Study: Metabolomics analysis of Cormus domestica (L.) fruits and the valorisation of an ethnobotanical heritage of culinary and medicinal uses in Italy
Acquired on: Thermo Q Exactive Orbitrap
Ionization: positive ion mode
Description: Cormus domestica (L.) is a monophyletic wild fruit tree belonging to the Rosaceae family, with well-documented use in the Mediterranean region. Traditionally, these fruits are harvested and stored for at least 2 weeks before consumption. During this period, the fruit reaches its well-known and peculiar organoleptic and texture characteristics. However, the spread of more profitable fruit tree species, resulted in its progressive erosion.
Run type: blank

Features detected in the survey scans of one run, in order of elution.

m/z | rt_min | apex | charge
223.049 | 12.64 | 3.1e5 | -
178.984 | 12.65 | 4.0e5 | -
641.510 | 12.65 | 1.1e6 | -
360.362 | 12.65 | 4.9e5 | -
217.047 | 12.65 | 4.0e5 | -
384.871 | 12.65 | 3.8e5 | -
150.969 | 12.65 | 3.7e5 | -
170.993 | 12.66 | 3.7e5 | -
369.297 | 12.66 | 3.7e5 | -
148.974 | 12.66 | 3.5e5 | -
228.232 | 12.67 | 4.8e5 | -
473.344 | 12.67 | 4.5e5 | -
571.388 | 12.67 | 3.3e5 | -
204.957 | 12.67 | 1.8e6 | -
267.032 | 12.67 | 6.6e5 | -
162.030 | 12.67 | 4.9e5 | -
269.172 | 12.67 | 3.7e5 | -
141.091 | 12.67 | 3.3e5 | -
498.901 | 12.68 | 2.2e6 | -
785.662 | 12.68 | 1.4e6 | -
136.112 | 12.68 | 5.7e5 | -
303.897 | 12.68 | 5.5e5 | -
159.016 | 12.68 | 4.1e5 | -
332.003 | 12.68 | 7.2e5 | -
352.897 | 12.68 | 5.6e5 | -
150.008 | 12.68 | 4.3e5 | -
311.182 | 12.68 | 3.8e5 | -
832.820 | 12.68 | 3.8e5 | -
197.128 | 12.68 | 3.7e5 | -
367.245 | 12.68 | 3.7e5 | -
217.104 | 12.69 | 2.1e6 | -
227.954 | 12.69 | 1.2e6 | -
853.724 | 12.69 | 5.8e5 | -
187.133 | 12.69 | 4.2e5 | -
180.033 | 12.69 | 3.9e5 | -
100.075 | 12.69 | 3.9e5 | -
142.084 | 12.69 | 3.6e5 | -
560.871 | 12.69 | 1.3e6 | -
327.177 | 12.69 | 1.0e6 | -
345.982 | 12.69 | 8.1e5 | -
100.112 | 12.69 | 6.0e5 | -
388.342 | 12.69 | 5.4e5 | -
196.014 | 12.69 | 4.8e5 | -
174.061 | 12.70 | 1.3e6 | -
205.086 | 12.70 | 4.6e5 | -
240.902 | 12.70 | 3.3e5 | -
786.665 | 12.70 | 7.4e5 | -
340.931 | 12.70 | 6.3e5 | -
384.871 | 12.70 | 4.9e5 | -
199.169 | 12.70 | 3.9e5 | -
86.096 | 12.71 | 1.1e6 | -
111.020 | 12.71 | 5.0e5 | -
144.138 | 12.71 | 4.2e5 | -
255.149 | 12.71 | 4.1e5 | -
134.980 | 12.71 | 4.0e5 | -
321.240 | 12.71 | 3.5e5 | -
828.714 | 12.71 | 3.3e5 | -
172.133 | 12.71 | 5.5e5 | -
202.180 | 12.71 | 5.2e5 | -
123.055 | 12.71 | 5.2e5 | -
178.983 | 12.71 | 4.3e5 | -
141.091 | 12.71 | 3.7e5 | -
180.135 | 12.72 | 1.4e6 | -
881.755 | 12.72 | 6.1e5 | -
420.884 | 12.72 | 5.2e5 | -
759.646 | 12.72 | 6.8e5 | 1
235.910 | 12.72 | 5.7e5 | -
217.047 | 12.72 | 4.9e5 | -
155.032 | 12.72 | 4.5e5 | -
838.837 | 12.72 | 4.4e5 | -
158.096 | 12.72 | 4.4e5 | -
204.141 | 12.72 | 4.1e5 | -
123.050 | 12.72 | 4.1e5 | -
187.008 | 12.72 | 3.7e5 | -
129.066 | 12.72 | 3.6e5 | -
241.104 | 12.72 | 3.2e5 | -
187.094 | 12.72 | 3.2e5 | -
634.875 | 12.73 | 1.1e6 | -
199.094 | 12.73 | 7.4e5 | -
647.557 | 12.73 | 5.8e5 | -
379.281 | 12.73 | 5.1e5 | -
207.001 | 12.73 | 4.6e5 | -
473.344 | 12.73 | 4.5e5 | -
908.774 | 12.73 | 4.5e5 | -
131.001 | 12.73 | 4.4e5 | -
413.323 | 12.73 | 4.0e5 | -
376.855 | 12.73 | 3.3e5 | -
478.389 | 12.73 | 3.0e5 | -
240.902 | 12.74 | 4.1e5 | -
180.909 | 12.74 | 3.8e5 | -
169.980 | 12.74 | 4.5e5 | -
249.157 | 12.75 | 7.5e5 | -
255.156 | 12.75 | 1.7e6 | -
80.948 | 12.75 | 1.3e6 | -
191.031 | 12.75 | 5.6e5 | -
167.067 | 12.75 | 4.9e5 | -
172.133 | 12.75 | 4.4e5 | -
194.115 | 12.75 | 4.0e5 | -
168.995 | 12.76 | 1.9e6 | -
551.443 | 12.76 | 1.0e6 | -
450.859 | 12.76 | 6.5e5 | -
133.039 | 12.76 | 5.3e5 | -
90.091 | 12.76 | 4.0e5 | -
227.175 | 12.76 | 3.6e5 | -
137.057 | 12.76 | 3.6e5 | -
148.974 | 12.76 | 3.5e5 | -
283.151 | 12.76 | 3.4e5 | -
116.990 | 12.77 | 5.5e5 | -
132.102 | 12.77 | 4.1e5 | -
109.101 | 12.77 | 3.7e5 | -
628.858 | 12.77 | 9.6e5 | -
206.987 | 12.77 | 4.1e5 | -
157.002 | 12.77 | 3.8e5 | -
126.981 | 12.77 | 3.7e5 | -
905.755 | 12.77 | 3.1e5 | -
162.991 | 12.78 | 1.4e6 | -
140.068 | 12.78 | 3.8e5 | -
155.107 | 12.78 | 3.7e5 | -
204.941 | 12.78 | 3.7e5 | -
516.850 | 12.79 | 5.1e5 | -
149.023 | 12.79 | 1.9e6 | -
120.102 | 12.79 | 1.1e6 | -
178.981 | 12.79 | 3.5e5 | -
170.919 | 12.79 | 3.2e5 | -
279.093 | 12.80 | 7.7e5 | -
242.925 | 12.80 | 6.9e5 | -
72.081 | 12.80 | 4.9e5 | -
116.070 | 12.80 | 3.2e5 | -
452.858 | 12.80 | 4.1e5 | -
548.402 | 12.80 | 3.8e5 | -
113.107 | 12.80 | 3.7e5 | -
197.128 | 12.80 | 3.5e5 | -
437.345 | 12.80 | 3.2e5 | -
879.739 | 12.81 | 4.8e5 | -
228.232 | 12.81 | 4.7e5 | -
832.820 | 12.81 | 3.7e5 | -
134.980 | 12.81 | 3.6e5 | -
171.074 | 12.81 | 3.9e5 | -
236.907 | 12.82 | 8.1e5 | -
168.919 | 12.82 | 4.3e5 | -
158.096 | 12.82 | 4.1e5 | -
129.066 | 12.82 | 3.5e5 | -
566.888 | 12.82 | 1.5e6 | -
141.088 | 12.82 | 1.4e6 | -
162.991 | 12.82 | 1.2e6 | -
237.146 | 12.82 | 1.0e6 | -
91.980 | 12.82 | 5.6e5 | -
118.086 | 12.82 | 4.6e5 | -
187.008 | 12.82 | 4.4e5 | -
123.091 | 12.82 | 3.6e5 | -
143.068 | 12.82 | 3.5e5 | -
129.030 | 12.83 | 2.2e6 | -
457.349 | 12.83 | 4.5e5 | -
838.836 | 12.83 | 4.4e5 | -
187.058 | 12.83 | 3.7e5 | -
240.902 | 12.83 | 3.6e5 | -
349.235 | 12.83 | 3.5e5 | -
159.016 | 12.83 | 4.3e5 | -
905.755 | 12.83 | 3.7e5 | -
204.941 | 12.83 | 3.5e5 | -
202.946 | 12.84 | 9.8e5 | -
207.099 | 12.84 | 5.1e5 | -
196.014 | 12.84 | 4.4e5 | -
360.362 | 12.84 | 4.0e5 | -
413.322 | 12.84 | 3.5e5 | -
181.000 | 12.84 | 3.2e5 | -
162.030 | 12.84 | 4.6e5 | -
137.057 | 12.84 | 4.0e5 | -
150.008 | 12.84 | 3.8e5 | -
262.916 | 12.84 | 3.5e5 | -
253.141 | 12.85 | 1.6e6 | -
155.104 | 12.85 | 8.0e5 | -
824.681 | 12.85 | 7.1e5 | -
193.083 | 12.85 | 6.0e5 | -
155.068 | 12.85 | 6.0e5 | -
179.104 | 12.85 | 4.9e5 | -
136.969 | 12.85 | 4.6e5 | -
304.894 | 12.85 | 8.3e5 | -
223.093 | 12.85 | 6.6e5 | -
773.662 | 12.85 | 5.0e5 | -
178.984 | 12.85 | 4.6e5 | -
289.177 | 12.85 | 3.8e5 | -
276.229 | 12.86 | 8.7e5 | -
148.974 | 12.86 | 4.9e5 | -
284.294 | 12.86 | 4.4e5 | -
155.032 | 12.86 | 4.2e5 | -
104.107 | 12.86 | 4.1e5 | -
82.945 | 12.87 | 5.4e5 | -
193.131 | 12.87 | 3.8e5 | -
165.988 | 12.87 | 3.6e5 | -
162.991 | 12.87 | 1.4e6 | -
155.154 | 12.87 | 4.7e5 | -
225.146 | 12.87 | 3.7e5 | -
381.261 | 12.87 | 3.4e5 | -
201.073 | 12.88 | 5.1e5 | -
492.884 | 12.88 | 1.8e6 | -
823.678 | 12.88 | 1.3e6 | -
211.094 | 12.88 | 1.2e6 | -
167.068 | 12.88 | 5.2e5 | -
395.303 | 12.88 | 4.7e5 | -
302.859 | 12.88 | 4.2e5 | -
284.910 | 12.88 | 4.0e5 | -
369.297 | 12.88 | 3.6e5 | -
215.125 | 12.89 | 7.8e5 | -
372.318 | 12.89 | 4.3e5 | -
141.091 | 12.89 | 4.1e5 | -
255.149 | 12.89 | 3.6e5 | -
187.093 | 12.89 | 3.2e5 | -
331.216 | 12.89 | 3.8e5 | -
129.066 | 12.89 | 3.7e5 | -
294.920 | 12.90 | 4.8e5 | -
158.086 | 12.90 | 3.8e5 | -
149.023 | 12.90 | 1.7e6 | -
597.557 | 12.90 | 4.4e5 | -
113.107 | 12.90 | 4.1e5 | -
440.869 | 12.90 | 3.7e5 | -
111.020 | 12.91 | 5.9e5 | -
185.042 | 12.91 | 5.3e5 | -
289.925 | 12.91 | 5.1e5 | -
622.841 | 12.91 | 4.6e5 | -
204.141 | 12.91 | 3.6e5 | -
155.107 | 12.91 | 3.6e5 | -
420.884 | 12.91 | 4.1e5 | -
311.183 | 12.91 | 3.4e5 | -
388.342 | 12.92 | 4.1e5 | -
125.096 | 12.92 | 4.1e5 | -
100.076 | 12.92 | 3.9e5 | -
72.081 | 12.92 | 3.8e5 | -
908.774 | 12.92 | 3.6e5 | -
123.091 | 12.93 | 4.4e5 | -
109.101 | 12.93 | 3.9e5 | -
74.097 | 12.93 | 3.6e5 | -
382.872 | 12.93 | 6.8e5 | -
157.047 | 12.93 | 5.8e5 | -
101.060 | 12.93 | 5.7e5 | -
172.133 | 12.93 | 4.8e5 | -
155.031 | 12.93 | 4.0e5 | -
197.128 | 12.93 | 3.4e5 | -
147.050 | 12.94 | 5.8e5 | -
879.740 | 12.94 | 4.6e5 | -
211.130 | 12.94 | 3.8e5 | -
209.078 | 12.94 | 7.3e5 | -
452.858 | 12.94 | 4.7e5 | -
193.131 | 12.94 | 4.0e5 | -
200.133 | 12.95 | 1.2e6 | -
139.073 | 12.95 | 1.1e6 | -
110.008 | 12.95 | 7.6e5 | -
591.495 | 12.95 | 6.6e5 | -
554.854 | 12.95 | 5.9e5 | -
139.036 | 12.95 | 5.5e5 | -
143.068 | 12.95 | 3.4e5 | -
141.958 | 12.95 | 1.3e6 | -
183.062 | 12.95 | 9.9e5 | -
133.040 | 12.95 | 7.7e5 | -
138.066 | 12.95 | 5.3e5 | -
171.074 | 12.95 | 5.1e5 | -
297.167 | 12.95 | 4.6e5 | -
237.109 | 12.96 | 1.2e6 | -
172.036 | 12.96 | 4.9e5 | -
302.859 | 12.96 | 4.8e5 | -
413.323 | 12.96 | 3.4e5 | -
186.118 | 12.96 | 5.5e5 | -
221.938 | 12.96 | 4.6e5 | -
385.292 | 12.96 | 4.5e5 | -
473.344 | 12.96 | 4.3e5 | -
149.997 | 12.96 | 3.5e5 | -
448.862 | 12.97 | 1.2e6 | -
168.919 | 12.97 | 4.3e5 | -
187.008 | 12.97 | 4.3e5 | -
162.991 | 12.98 | 1.9e6 | -
170.957 | 12.98 | 7.5e5 | -
76.047 | 12.98 | 5.0e5 | -
132.102 | 12.98 | 3.7e5 | -
121.053 | 12.98 | 3.6e5 | -
149.006 | 12.98 | 1.5e6 | -
143.036 | 12.98 | 9.6e5 | -
278.893 | 12.98 | 5.8e5 | -
267.120 | 12.98 | 4.7e5 | -
134.980 | 12.98 | 4.1e5 | -
141.958 | 12.99 | 1.5e6 | -
486.867 | 12.99 | 8.9e5 | -
302.245 | 12.99 | 4.5e5 | -
100.075 | 12.99 | 4.1e5 | -
297.240 | 12.99 | 4.1e5 | -
617.511 | 12.99 | 1.3e6 | 1
133.030 | 12.99 | 6.0e5 | -
228.232 | 12.99 | 4.6e5 | -
442.300 | 12.99 | 4.2e5 | -
125.096 | 12.99 | 3.8e5 | -
140.068 | 12.99 | 3.8e5 | -
162.991 | 13.00 | 2.1e6 | -
380.875 | 13.00 | 1.1e6 | -
341.157 | 13.00 | 9.4e5 | -
457.349 | 13.00 | 4.7e5 | -
905.754 | 13.00 | 3.9e5 | -
283.263 | 13.00 | 3.4e5 | -
282.905 | 13.00 | 2.3e6 | -
418.879 | 13.00 | 1.3e6 | -
388.342 | 13.00 | 5.0e5 | -
123.050 | 13.00 | 4.5e5 | -
350.892 | 13.01 | 1.8e6 | -
174.983 | 13.01 | 5.2e5 | -
100.958 | 13.01 | 7.4e5 | -
381.260 | 13.01 | 4.5e5 | -
246.898 | 13.02 | 2.0e6 | -
116.981 | 13.02 | 1.6e6 | -
374.858 | 13.02 | 1.6e6 | -
135.038 | 13.02 | 1.4e6 | -
376.855 | 13.02 | 8.6e5 | -
314.931 | 13.02 | 8.4e5 | -
193.055 | 13.02 | 7.7e5 | -
262.992 | 13.02 | 5.8e5 | -
230.966 | 13.02 | 5.2e5 | -
149.018 | 13.02 | 1.7e6 | -
442.845 | 13.02 | 9.5e5 | -
444.842 | 13.02 | 5.7e5 | -
224.034 | 13.02 | 4.3e5 | -
214.917 | 13.03 | 1.3e6 | -
340.894 | 13.03 | 5.5e5 | -
510.833 | 13.03 | 5.3e5 | -
131.001 | 13.03 | 1.3e6 | -
248.896 | 13.04 | 1.6e6 | -
191.022 | 13.04 | 1.6e6 | -
264.954 | 13.04 | 6.9e5 | -
119.055 | 13.04 | 2.2e6 | -
203.059 | 13.04 | 2.0e6 | -
153.043 | 13.04 | 1.8e6 | -
308.868 | 13.04 | 1.7e6 | -
190.038 | 13.04 | 1.6e6 | -
235.085 | 13.04 | 1.5e6 | -
195.017 | 13.04 | 1.4e6 | -
292.907 | 13.04 | 1.2e6 | -
157.002 | 13.04 | 1.1e6 | -
294.904 | 13.04 | 1.1e6 | -
130.965 | 13.04 | 7.4e5 | -
168.026 | 13.04 | 6.2e5 | -
118.967 | 13.04 | 5.0e5 | -
117.982 | 13.05 | 1.3e6 | -
310.867 | 13.05 | 1.2e6 | -
209.033 | 13.05 | 1.2e6 | -
303.940 | 13.05 | 9.6e5 | -
178.982 | 13.05 | 9.2e5 | -
305.157 | 13.05 | 8.6e5 | -
136.004 | 13.05 | 8.0e5 | -
812.680 | 13.05 | 7.2e5 | -
166.064 | 13.05 | 7.1e5 | -
112.007 | 13.05 | 6.7e5 | -
176.023 | 13.05 | 1.6e6 | -
144.032 | 13.05 | 1.2e6 | -
311.936 | 13.05 | 1.0e6 | -
223.049 | 13.05 | 9.8e5 | -
409.271 | 13.05 | 6.6e5 | -
249.101 | 13.05 | 6.6e5 | -
196.014 | 13.05 | 6.4e5 | -
659.499 | 13.05 | 6.2e5 | -
400.868 | 13.05 | 5.9e5 | -
136.000 | 13.06 | 9.5e5 | -
127.956 | 13.06 | 5.3e5 | -
152.969 | 13.06 | 1.9e6 | -
163.027 | 13.06 | 1.8e6 | -
182.041 | 13.06 | 1.7e6 | -
178.910 | 13.06 | 1.6e6 | -
174.967 | 13.06 | 1.5e6 | -
151.081 | 13.06 | 1.4e6 | -
462.792 | 13.06 | 1.3e6 | -
201.023 | 13.06 | 1.2e6 | -
138.989 | 13.06 | 1.1e6 | -
464.790 | 13.06 | 1.1e6 | -
338.897 | 13.06 | 1.0e6 | -
152.008 | 13.06 | 1.0e6 | -
99.969 | 13.06 | 9.2e5 | -
332.834 | 13.06 | 9.2e5 | -
186.990 | 13.06 | 8.6e5 | -
150.008 | 13.06 | 7.8e5 | -
178.010 | 13.06 | 6.4e5 | -
388.841 | 13.06 | 6.0e5 | -
436.341 | 13.07 | 2.2e6 | 1
279.910 | 13.07 | 1.9e6 | -
290.918 | 13.07 | 1.8e6 | -
131.995 | 13.07 | 1.6e6 | -
324.217 | 13.07 | 1.5e6 | -
292.916 | 13.07 | 1.1e6 | -
152.046 | 13.07 | 1.0e6 | -
290.954 | 13.07 | 8.5e5 | -
606.472 | 13.07 | 6.2e5 | -
130.923 | 13.07 | 5.9e5 | -
184.995 | 13.07 | 2.3e6 | -
426.831 | 13.07 | 2.2e6 | -
242.879 | 13.07 | 1.8e6 | -
139.988 | 13.07 | 1.6e6 | -
95.954 | 13.07 | 1.6e6 | -
193.995 | 13.07 | 1.4e6 | -
394.808 | 13.07 | 1.4e6 | -
464.373 | 13.07 | 1.3e6 | -
281.907 | 13.07 | 1.1e6 | -
460.795 | 13.07 | 9.5e5 | -
316.874 | 13.07 | 8.8e5 | -
334.833 | 13.07 | 8.7e5 | -
350.881 | 13.07 | 8.6e5 | -
299.871 | 13.07 | 8.5e5 | -
